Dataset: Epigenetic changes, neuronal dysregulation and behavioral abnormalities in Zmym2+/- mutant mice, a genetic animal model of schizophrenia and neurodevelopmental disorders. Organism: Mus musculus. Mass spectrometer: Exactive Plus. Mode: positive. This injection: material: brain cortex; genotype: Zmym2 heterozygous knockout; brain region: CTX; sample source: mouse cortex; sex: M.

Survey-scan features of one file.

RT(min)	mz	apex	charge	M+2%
8.77	788.519	1.1e6	-	-
8.77	386.761	8.9e5	-	-
8.77	747.062	1.4e6	-	-
8.77	753.538	1.0e6	-	-
8.79	734.569	1.5e9	1	11
8.79	808.585	9.2e7	1	14
8.79	766.537	2.1e7	1	11
8.79	746.059	3.9e6	-	-
8.79	787.595	1.2e6	-	-
8.79	754.044	1.2e6	2	-
8.79	793.626	8.8e5	-	-
8.81	811.595	2.9e6	1	-
8.81	779.542	1.3e6	-	-
8.81	692.522	9.7e5	-	-
8.82	792.622	2.0e6	-	-
8.82	816.554	1.4e6	1	-
8.83	858.526	3.1e6	1	18
8.83	858.599	3.0e6	1	25
8.83	651.533	8.3e5	-	-
8.84	836.543	6.0e7	1	15
8.84	820.584	3.7e6	1	-
8.84	887.564	3.4e6	-	-
8.84	778.536	2.5e6	-	-
8.84	906.595	1.6e6	-	-
8.84	629.541	8.6e5	-	-
8.84	904.591	1.1e7	-	-
8.84	788.543	4.1e6	1	-
8.84	909.546	1.2e6	1	-
8.85	754.591	2.1e6	-	-
8.85	888.568	1.9e6	1	-
8.86	772.585	3.9e6	1	14
8.86	731.606	4.1e8	1	12
8.86	627.535	6.7e6	1	-
8.86	905.594	5.3e6	-	-
8.86	753.588	4.0e6	-	-
8.86	734.612	3.9e6	-	-
8.87	790.574	2.9e6	1	-
8.88	419.315	1.8e6	-	-
8.88	748.527	9.2e7	1	13
8.88	796.584	1.1e7	1	13
